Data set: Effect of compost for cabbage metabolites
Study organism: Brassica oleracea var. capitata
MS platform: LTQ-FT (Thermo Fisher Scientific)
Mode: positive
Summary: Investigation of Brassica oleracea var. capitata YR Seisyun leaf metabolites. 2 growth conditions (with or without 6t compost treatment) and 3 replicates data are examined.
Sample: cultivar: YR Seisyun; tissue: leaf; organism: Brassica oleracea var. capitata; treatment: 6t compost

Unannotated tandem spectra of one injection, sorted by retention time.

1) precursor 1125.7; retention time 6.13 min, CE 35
>50% | 1066.6 1067.6
20-50% | 1107.6
5-20% | 996.7 1065.6 1106.7
<5% | 995.7 1097.7

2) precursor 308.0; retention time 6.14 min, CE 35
>50% | 244.0 266.0 280.0
20-50% | 201.9
5-20% | 175.0 208.1 209.1 245.1

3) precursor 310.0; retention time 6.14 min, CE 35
>50% | 246.0 267.9 282.0
20-50% | 244.1
5-20% | 202.1 204.0 209.1 245.1 247.1
<5% | 177.1 208.0

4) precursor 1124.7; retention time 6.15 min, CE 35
>50% | 1066.7
20-50% | 1066.0 1106.7
5-20% | 995.6 1096.7 1106.1
<5% | 1038.6

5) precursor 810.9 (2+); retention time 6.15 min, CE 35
>50% | 680.1 736.5
5-20% | 666.1 680.9 722.6 728.1 737.3 788.1 793.1 994.6 1065.6 1164.6 1165.6 1221.5 1222.4
<5% | 773.4 801.7

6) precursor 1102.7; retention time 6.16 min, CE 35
>50% | 665.2 666.3
20-50% | 485.4 486.4 647.3 648.4 1044.4 1084.7
5-20% | 372.1 487.5 607.4 608.3 892.4 893.4 971.3 989.4
<5% | 746.3 1083.5

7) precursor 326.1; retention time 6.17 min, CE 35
>50% | 290.0
20-50% | 272.0 289.2
5-20% | 163.0 164.1 254.0 259.8 264.2 269.3 282.0 308.1
<5% | 127.1 144.9 146.1

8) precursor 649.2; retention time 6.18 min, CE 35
>50% | 269.0 288.4 622.3
20-50% | 325.2

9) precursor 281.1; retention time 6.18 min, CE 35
>50% | 217.1
5-20% | 152.1

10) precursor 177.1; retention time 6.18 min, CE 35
>50% | 134.1
20-50% | 61.1

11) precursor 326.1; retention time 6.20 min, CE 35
>50% | 290.0
20-50% | 272.0 289.2
5-20% | 146.1 163.0 164.0 254.0 259.3 260.1 269.3 282.1 307.9
<5% | 264.1

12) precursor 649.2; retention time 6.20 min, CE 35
>50% | 288.9 585.0 621.6
20-50% | 270.9 324.8

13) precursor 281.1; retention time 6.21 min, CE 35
>50% | 217.1
5-20% | 152.1

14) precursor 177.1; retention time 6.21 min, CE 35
>50% | 134.1
20-50% | 61.2

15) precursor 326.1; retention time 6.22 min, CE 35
>50% | 290.0
20-50% | 272.0 282.1 289.3
5-20% | 145.2 162.9 164.0 254.1 259.3 260.1 308.1
<5% | 127.3 146.1

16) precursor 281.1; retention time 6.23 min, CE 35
>50% | 217.1
5-20% | 152.1

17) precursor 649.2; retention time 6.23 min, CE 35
>50% | 324.9 616.4 631.2
20-50% | 405.2 447.3
5-20% | 211.2 222.6 271.2

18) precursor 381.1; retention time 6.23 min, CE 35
>50% | 313.0
20-50% | 312.1
5-20% | 200.9 219.1 290.9

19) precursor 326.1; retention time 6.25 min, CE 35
>50% | 290.0
20-50% | 272.0
5-20% | 146.0 162.9 163.9 253.9 258.8 259.8 268.2 269.2 270.2 282.1 289.3 308.0
<5% | 127.2 145.0

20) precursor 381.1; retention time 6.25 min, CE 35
>50% | 313.0
20-50% | 312.0
5-20% | 219.1 290.4
<5% | 201.1 363.1

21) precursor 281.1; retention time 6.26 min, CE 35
>50% | 217.1
5-20% | 152.1

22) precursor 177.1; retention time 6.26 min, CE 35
>50% | 134.0
20-50% | 61.1

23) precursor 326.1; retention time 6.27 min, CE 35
>50% | 290.0
20-50% | 269.3 272.0 282.1 289.2
5-20% | 145.1 146.2 164.0 254.1 259.5 260.2 308.2
<5% | 162.9 270.2

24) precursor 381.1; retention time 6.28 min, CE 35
>50% | 313.1
20-50% | 311.9
5-20% | 219.1 291.0 363.2

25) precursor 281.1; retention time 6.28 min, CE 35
>50% | 217.0
5-20% | 152.1

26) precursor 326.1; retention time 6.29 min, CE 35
>50% | 290.0
20-50% | 272.0 282.1 289.3
5-20% | 163.0 164.0 254.1 259.1 259.9 269.2 270.2 308.0
<5% | 145.0 146.1 223.9 248.1

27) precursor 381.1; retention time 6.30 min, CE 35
>50% | 313.0
20-50% | 312.1
5-20% | 219.0 291.1 363.2

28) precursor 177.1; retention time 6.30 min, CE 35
>50% | 134.0
20-50% | 61.1

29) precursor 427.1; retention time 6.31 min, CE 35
>50% | 298.0

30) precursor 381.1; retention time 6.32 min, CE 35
>50% | 313.0
20-50% | 312.0
5-20% | 201.0 219.1 290.9

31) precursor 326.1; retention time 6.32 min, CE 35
>50% | 289.4 290.1
20-50% | 272.1 282.1
5-20% | 128.2 145.0 146.0 163.0 164.1 254.0 259.4 260.2 269.3 270.3 308.0
<5% | 127.1

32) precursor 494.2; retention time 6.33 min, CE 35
>50% | 152.1
5-20% | 331.7 476.0
<5% | 314.0

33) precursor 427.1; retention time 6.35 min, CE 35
>50% | 298.1

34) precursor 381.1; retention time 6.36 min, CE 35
>50% | 313.1
20-50% | 201.0 219.1 312.0

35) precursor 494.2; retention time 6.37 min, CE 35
>50% | 152.1
5-20% | 313.7

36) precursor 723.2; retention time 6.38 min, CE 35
>50% | 514.6

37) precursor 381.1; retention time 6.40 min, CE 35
>50% | 201.1 312.9
20-50% | 219.1
5-20% | 291.0 311.9

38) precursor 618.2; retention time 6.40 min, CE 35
>50% | 381.3 477.8
20-50% | 455.3

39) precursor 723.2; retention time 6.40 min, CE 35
>50% | 440.7 543.2 680.0
20-50% | 294.5

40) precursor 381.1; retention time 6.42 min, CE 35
>50% | 312.9
20-50% | 201.1 219.1 312.0

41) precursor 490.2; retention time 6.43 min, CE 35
>50% | 148.1

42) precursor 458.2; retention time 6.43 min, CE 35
>50% | 152.4 276.5 277.5 278.1 295.6 296.2
20-50% | 133.7 147.9 253.4 271.4 294.9 325.2 343.0 425.9 426.9
5-20% | 134.3

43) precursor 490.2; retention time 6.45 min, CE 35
>50% | 148.1
5-20% | 310.0 327.6

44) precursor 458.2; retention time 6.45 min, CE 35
>50% | 295.9 441.1
20-50% | 134.2 288.7 324.9
5-20% | 439.3

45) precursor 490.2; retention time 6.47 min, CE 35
>50% | 148.1
5-20% | 309.9 327.7

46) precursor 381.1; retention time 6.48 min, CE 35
>50% | 313.0
20-50% | 219.1 311.9
5-20% | 201.0

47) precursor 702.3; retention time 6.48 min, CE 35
>50% | 395.8

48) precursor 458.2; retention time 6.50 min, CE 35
>50% | 415.2

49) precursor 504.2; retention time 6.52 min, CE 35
>50% | 162.1
5-20% | 144.2

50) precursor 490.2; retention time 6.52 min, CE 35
>50% | 148.1
5-20% | 327.8

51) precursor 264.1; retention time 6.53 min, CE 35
>50% | 246.0
5-20% | 228.1

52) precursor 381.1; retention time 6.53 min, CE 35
>50% | 312.9
20-50% | 201.1 312.0
5-20% | 219.0

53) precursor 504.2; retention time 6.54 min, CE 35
>50% | 162.1
5-20% | 144.2

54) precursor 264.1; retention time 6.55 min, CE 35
>50% | 246.0
20-50% | 228.1

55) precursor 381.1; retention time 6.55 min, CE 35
>50% | 313.0
20-50% | 201.0 219.0 312.0

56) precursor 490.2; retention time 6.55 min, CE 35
>50% | 148.1
5-20% | 309.9
<5% | 327.8

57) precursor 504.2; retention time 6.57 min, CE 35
>50% | 162.2
5-20% | 144.2

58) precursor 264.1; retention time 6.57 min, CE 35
>50% | 246.0
20-50% | 228.1

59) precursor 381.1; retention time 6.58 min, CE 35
>50% | 313.1
20-50% | 201.1 219.0 312.0
5-20% | 291.2

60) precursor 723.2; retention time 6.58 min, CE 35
>50% | 440.9 500.9 613.2 636.4
20-50% | 219.3 607.8

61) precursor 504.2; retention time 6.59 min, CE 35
>50% | 162.2
<5% | 144.2

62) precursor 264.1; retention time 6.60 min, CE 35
>50% | 246.0
20-50% | 228.1
<5% | 200.1

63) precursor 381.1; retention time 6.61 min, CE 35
>50% | 312.1 313.0
20-50% | 201.1 219.1
5-20% | 363.2

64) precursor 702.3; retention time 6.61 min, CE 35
>50% | 522.1 634.0 686.5
20-50% | 372.0 446.6 463.2 509.2 626.8 654.6
5-20% | 315.3

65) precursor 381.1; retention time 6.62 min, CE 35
>50% | 313.1
20-50% | 312.0
5-20% | 201.1 219.0

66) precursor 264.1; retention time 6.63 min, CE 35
>50% | 246.0
20-50% | 228.0
5-20% | 200.0 245.2

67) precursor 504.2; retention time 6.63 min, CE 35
>50% | 162.1
5-20% | 144.1 486.2

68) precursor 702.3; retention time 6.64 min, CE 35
>50% | 522.2 684.5
20-50% | 381.8 449.8 480.2 540.0 592.9 606.1

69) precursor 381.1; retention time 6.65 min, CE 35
>50% | 313.0
20-50% | 312.0
5-20% | 201.1 219.1

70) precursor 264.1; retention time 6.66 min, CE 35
>50% | 246.0
20-50% | 228.1
5-20% | 200.0

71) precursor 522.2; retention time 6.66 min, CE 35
>50% | 268.4 324.9 342.7 456.0 486.2 501.5
20-50% | 163.4 441.8 504.9
5-20% | 279.1 484.8

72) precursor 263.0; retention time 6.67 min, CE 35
>50% | 245.0
20-50% | 227.0
5-20% | 134.2 148.2 185.1 203.1 217.2 228.1

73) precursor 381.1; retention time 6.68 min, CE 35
>50% | 313.1
20-50% | 312.1
5-20% | 219.1
<5% | 201.1

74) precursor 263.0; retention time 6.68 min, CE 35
>50% | 245.0
20-50% | 226.9
5-20% | 134.0 185.1 203.1 228.0
<5% | 148.2
